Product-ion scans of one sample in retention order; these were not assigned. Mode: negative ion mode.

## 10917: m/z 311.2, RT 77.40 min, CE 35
m/z (Th): 183.0 184.0 197.0 239.3 247.3 249.2 265.2 267.2 293.3 311.3
Rel. Int.: 1000 143 89 61 78 128 61 254 476 113

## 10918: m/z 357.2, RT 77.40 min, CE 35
m/z (Th): 312.9 321.1 323.3 338.7 339.4 340.6 341.4
Rel. Int.: 75 50 86 119 1000 67 174

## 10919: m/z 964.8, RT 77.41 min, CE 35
m/z (Th): 820.2
Rel. Int.: 1000

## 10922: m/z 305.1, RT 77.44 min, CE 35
m/z (Th): 113.0 125.0 127.0 143.0 161.0 209.2 245.2 275.1 286.1 287.2
Rel. Int.: 195 184 144 808 225 154 249 374 313 1000

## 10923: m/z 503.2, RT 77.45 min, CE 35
m/z (Th): 160.9 178.9 221.0 299.2 323.2 341.2 443.1 457.1 459.3 486.4
Rel. Int.: 241 275 203 137 1000 418 112 412 114 126

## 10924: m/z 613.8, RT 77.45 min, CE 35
m/z (Th): 315.4 325.1 358.4 463.0 485.2 566.9 569.1 581.3 585.9 595.5
Rel. Int.: 389 451 468 1000 546 790 690 418 504 941

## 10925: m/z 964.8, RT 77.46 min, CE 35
m/z (Th): 339.5 690.3 703.9 759.5 920.2 921.0 927.7 946.2 947.3
Rel. Int.: 208 597 825 276 201 255 361 1000 541

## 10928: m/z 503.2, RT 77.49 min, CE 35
m/z (Th): 143.1 179.1 221.3 295.1 323.3 341.2 443.6 457.1 458.5 459.3
Rel. Int.: 191 320 200 175 1000 675 248 330 213 203

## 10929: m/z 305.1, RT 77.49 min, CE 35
m/z (Th): 127.0 142.9 161.0 179.0 215.2 245.0 260.9 275.0 286.3 287.2
Rel. Int.: 202 1000 495 237 267 230 223 259 546 913

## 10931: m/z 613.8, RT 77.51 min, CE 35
m/z (Th): 351.1 358.2 411.1 494.3 558.2 569.5 570.6 577.5 578.3 596.1
Rel. Int.: 515 373 606 262 278 863 390 765 391 1000

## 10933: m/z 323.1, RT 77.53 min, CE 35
m/z (Th): 101.0 113.0 143.0 160.9 179.1 203.0 221.0 233.1 293.1 305.1
Rel. Int.: 239 267 210 1000 161 125 208 879 92 532

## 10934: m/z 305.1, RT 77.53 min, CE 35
m/z (Th): 112.9 125.0 127.0 143.0 161.0 197.0 214.9 261.2 286.6 287.3
Rel. Int.: 253 354 252 1000 354 322 203 442 632 396

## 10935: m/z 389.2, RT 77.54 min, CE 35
m/z (Th): 171.1 219.1 247.1 261.4 275.2 289.3 301.3 303.2 371.4 372.4
Rel. Int.: 218 185 262 224 343 249 121 272 1000 138

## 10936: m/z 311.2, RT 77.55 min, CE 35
m/z (Th): 183.0 184.0 197.0 239.2 240.1 247.2 249.3 267.1 293.3 311.2
Rel. Int.: 1000 176 88 74 51 74 105 370 471 106

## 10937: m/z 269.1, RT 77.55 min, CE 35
m/z (Th): 99.0 185.3 195.1 207.2 225.2 227.2 239.4 240.1 251.2 253.1
Rel. Int.: 105 72 66 344 640 138 96 84 1000 92

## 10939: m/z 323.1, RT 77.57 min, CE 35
m/z (Th): 100.9 112.9 143.0 161.0 178.9 203.1 221.0 233.1 235.0 305.1
Rel. Int.: 158 210 216 1000 151 109 180 728 86 401

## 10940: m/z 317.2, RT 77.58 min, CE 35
m/z (Th): 299.3
Rel. Int.: 1000

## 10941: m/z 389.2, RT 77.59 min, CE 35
m/z (Th): 219.1 247.1 261.2 275.2 289.3 303.3 342.9 353.3 371.2 372.7
Rel. Int.: 291 290 457 223 773 277 197 283 1000 180

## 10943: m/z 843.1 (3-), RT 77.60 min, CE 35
m/z (Th): 297.5 484.2 693.1 712.8 780.4 798.9 806.5 811.3 824.6 1985.6
Rel. Int.: 363 1000 196 535 335 752 198 320 258 811

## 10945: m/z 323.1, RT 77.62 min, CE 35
m/z (Th): 101.0 113.0 142.9 161.0 179.0 203.0 221.1 233.0 235.1 305.2
Rel. Int.: 290 327 294 1000 141 113 229 895 110 640

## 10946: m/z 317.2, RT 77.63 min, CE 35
m/z (Th): 299.2 301.4
Rel. Int.: 1000 43

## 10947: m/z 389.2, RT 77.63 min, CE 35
m/z (Th): 219.1 233.2 247.1 261.2 275.3 289.2 303.2 343.3 371.2 372.7
Rel. Int.: 384 222 510 470 460 654 365 286 1000 204

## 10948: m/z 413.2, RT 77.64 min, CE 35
m/z (Th): 325.3 341.4 351.3 367.2 369.4 395.3
Rel. Int.: 73 89 1000 54 573 95

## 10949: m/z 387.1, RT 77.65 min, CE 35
m/z (Th): 160.9 314.2 324.9 327.4 340.6 341.2 343.0 368.2 369.4 371.0
Rel. Int.: 66 71 101 73 242 1000 87 89 350 68

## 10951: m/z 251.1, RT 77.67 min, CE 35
m/z (Th): 97.0 143.0 161.1 179.0 207.1 209.3 222.2 223.1 233.2 251.1
Rel. Int.: 129 128 106 243 254 258 103 270 566 1000

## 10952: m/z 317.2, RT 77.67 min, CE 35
m/z (Th): 299.2
Rel. Int.: 1000

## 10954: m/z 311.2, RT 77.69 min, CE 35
m/z (Th): 170.1 183.0 184.1 197.0 239.1 249.1 253.0 267.2 293.3 311.3
Rel. Int.: 52 1000 190 82 65 149 83 451 794 236

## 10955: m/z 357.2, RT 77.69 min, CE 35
m/z (Th): 299.2 311.1 313.3 321.2 323.3 338.4 339.3 341.3
Rel. Int.: 53 50 100 47 68 41 1000 152

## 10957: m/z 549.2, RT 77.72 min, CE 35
m/z (Th): 235.3 315.3 407.5 491.6 492.3 503.2 505.6 530.7 531.6 534.0
Rel. Int.: 68 100 56 81 61 1000 88 119 72 68

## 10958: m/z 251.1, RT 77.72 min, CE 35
m/z (Th): 89.0 148.8 161.1 179.1 207.3 208.2 209.2 223.2 233.2 251.1
Rel. Int.: 48 47 49 131 413 58 137 165 210 1000

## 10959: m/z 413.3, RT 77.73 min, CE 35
m/z (Th): 325.4 341.4 351.4 369.3 395.3
Rel. Int.: 143 78 1000 548 54

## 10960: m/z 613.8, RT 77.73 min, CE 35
m/z (Th): 217.1 223.9 387.2 523.5 525.5 551.5 569.5 578.3 585.7 595.0
Rel. Int.: 261 393 380 225 600 326 936 574 340 1000

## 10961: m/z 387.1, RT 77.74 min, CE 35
m/z (Th): 213.2 250.9 324.3 325.4 340.5 341.2 345.2 350.5 351.3 369.3
Rel. Int.: 76 62 121 107 61 1000 65 55 60 631

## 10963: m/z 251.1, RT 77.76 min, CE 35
m/z (Th): 100.8 113.1 160.9 178.9 191.1 207.1 209.1 222.9 233.0 251.2
Rel. Int.: 76 70 77 136 108 138 177 128 226 1000

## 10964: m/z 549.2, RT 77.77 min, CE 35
m/z (Th): 163.0 306.2 375.2 407.4 503.3 504.8 512.7 531.2
Rel. Int.: 61 46 88 57 1000 147 40 118

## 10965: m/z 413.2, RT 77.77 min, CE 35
m/z (Th): 289.0 325.3 341.3 351.4 367.2 369.3
Rel. Int.: 56 103 104 1000 54 583

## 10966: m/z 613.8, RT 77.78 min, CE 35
m/z (Th): 269.2 271.3 364.3 433.6 552.7 556.2 575.9 593.5 595.2 595.9
Rel. Int.: 461 432 411 834 1000 482 663 457 432 473

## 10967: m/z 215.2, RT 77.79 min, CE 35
m/z (Th): 74.9 143.0 153.0 155.1 169.1 171.1 179.0 186.9 197.0 199.1
Rel. Int.: 321 157 533 130 813 679 1000 204 960 311

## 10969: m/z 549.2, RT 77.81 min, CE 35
m/z (Th): 154.8 326.9 378.2 387.2 403.5 409.5 503.3 505.6 521.2 531.2
Rel. Int.: 87 108 121 110 115 104 1000 82 135 343

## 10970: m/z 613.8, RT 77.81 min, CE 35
m/z (Th): 269.0 452.4 523.2 567.3 569.7 577.5 593.1 595.4 596.1 596.7
Rel. Int.: 360 589 643 389 803 945 458 1000 524 616

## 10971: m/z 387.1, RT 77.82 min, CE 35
m/z (Th): 161.1 163.2 286.2 313.3 325.4 341.0 343.2 369.3 371.4
Rel. Int.: 43 44 57 56 55 1000 168 538 83

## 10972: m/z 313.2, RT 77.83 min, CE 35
m/z (Th): 183.1 185.2 229.2 251.2 255.5 277.3 286.2 295.3 297.1 298.3
Rel. Int.: 213 192 243 336 232 302 253 1000 248 452

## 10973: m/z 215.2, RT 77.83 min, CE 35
m/z (Th): 130.7 142.9 153.3 169.2 171.2 179.0 185.1 187.1 197.1 198.9
Rel. Int.: 108 141 274 303 762 424 124 191 1000 159

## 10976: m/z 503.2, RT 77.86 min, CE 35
m/z (Th): 179.1 251.2 263.1 323.2 341.2 413.1 439.4 457.1 459.2 484.4
Rel. Int.: 427 285 266 1000 194 199 225 338 250 234

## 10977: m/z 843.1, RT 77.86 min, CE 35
m/z (Th): 545.1 576.7 633.7 650.9 728.5 763.7 824.2 825.3
Rel. Int.: 1000 229 330 250 228 708 315 841

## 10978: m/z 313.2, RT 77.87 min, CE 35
m/z (Th): 183.2 195.1 251.3 253.2 255.2 269.2 277.2 293.1 295.3 297.8
Rel. Int.: 355 77 230 169 231 338 85 83 1000 232

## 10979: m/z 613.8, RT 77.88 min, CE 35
m/z (Th): 341.1 344.2 358.3 452.3 541.5 545.7 568.3 570.7 578.4 595.6
Rel. Int.: 258 260 275 386 295 638 1000 283 303 847

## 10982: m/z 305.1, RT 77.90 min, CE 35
m/z (Th): 127.1 143.0 160.9 169.0 215.1 244.9 261.1 275.2 286.2 287.2
Rel. Int.: 287 975 272 231 557 213 581 362 553 1000

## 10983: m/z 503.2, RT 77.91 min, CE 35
m/z (Th): 161.0 179.0 221.2 263.0 323.1 340.9 351.5 456.5 459.1 485.3
Rel. Int.: 848 491 217 408 1000 403 253 209 586 401

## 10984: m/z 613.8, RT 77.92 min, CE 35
m/z (Th): 223.2 227.0 315.3 452.4 461.2 529.3 565.2 568.9 570.8 596.5
Rel. Int.: 484 603 665 470 600 840 434 593 663 1000

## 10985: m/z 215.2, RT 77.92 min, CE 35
m/z (Th): 99.0 125.2 153.2 155.1 169.1 171.1 179.0 184.7 197.1 199.1
Rel. Int.: 92 129 236 431 585 339 592 148 1000 266

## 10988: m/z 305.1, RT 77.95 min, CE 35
m/z (Th): 101.0 112.8 125.0 127.0 142.9 161.0 215.1 261.2 286.3 287.3
Rel. Int.: 447 364 484 630 1000 325 547 363 359 656

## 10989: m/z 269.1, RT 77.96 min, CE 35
m/z (Th): 86.9 181.1 185.1 197.2 207.2 223.1 225.3 226.6 241.3 251.3
Rel. Int.: 114 253 126 162 468 192 1000 117 192 1000

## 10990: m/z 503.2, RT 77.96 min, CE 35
m/z (Th): 161.1 178.9 262.9 323.3 341.2 383.4 431.5 457.2 459.2 467.3
Rel. Int.: 544 430 229 1000 361 226 305 272 183 295

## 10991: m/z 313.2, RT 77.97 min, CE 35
m/z (Th): 183.1 213.3 251.4 253.3 255.3 269.2 277.3 295.3 297.3 298.2
Rel. Int.: 293 83 172 117 166 155 77 1000 74 97

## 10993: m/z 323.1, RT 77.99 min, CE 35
m/z (Th): 101.0 113.0 143.0 161.0 179.0 203.0 221.1 233.0 279.2 305.1
Rel. Int.: 233 318 315 1000 155 111 190 922 156 649

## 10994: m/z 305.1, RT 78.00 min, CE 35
m/z (Th): 101.0 112.9 125.0 142.9 155.0 161.0 260.9 275.2 286.1 287.0
Rel. Int.: 250 427 501 1000 286 518 520 231 415 886

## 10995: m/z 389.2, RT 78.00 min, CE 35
m/z (Th): 233.2 247.3 261.2 275.1 289.3 301.2 303.3 345.0 370.7 371.4
Rel. Int.: 206 612 694 914 805 236 447 214 283 1000

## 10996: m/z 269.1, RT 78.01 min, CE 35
m/z (Th): 127.1 181.2 207.3 209.1 225.3 227.0 239.1 241.2 249.2 251.2
Rel. Int.: 142 138 462 176 925 200 240 140 134 1000

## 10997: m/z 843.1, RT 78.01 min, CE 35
m/z (Th): 505.1 608.5 729.2 746.1 771.0 798.0 806.4 808.0 824.1
Rel. Int.: 320 202 1000 468 375 240 677 164 79

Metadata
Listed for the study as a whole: food metagenome, blank sample
Mass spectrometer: LTQ-FT (Thermo Fisher Scientific)
Sample: food: Honey; organism: food metagenome
Dataset: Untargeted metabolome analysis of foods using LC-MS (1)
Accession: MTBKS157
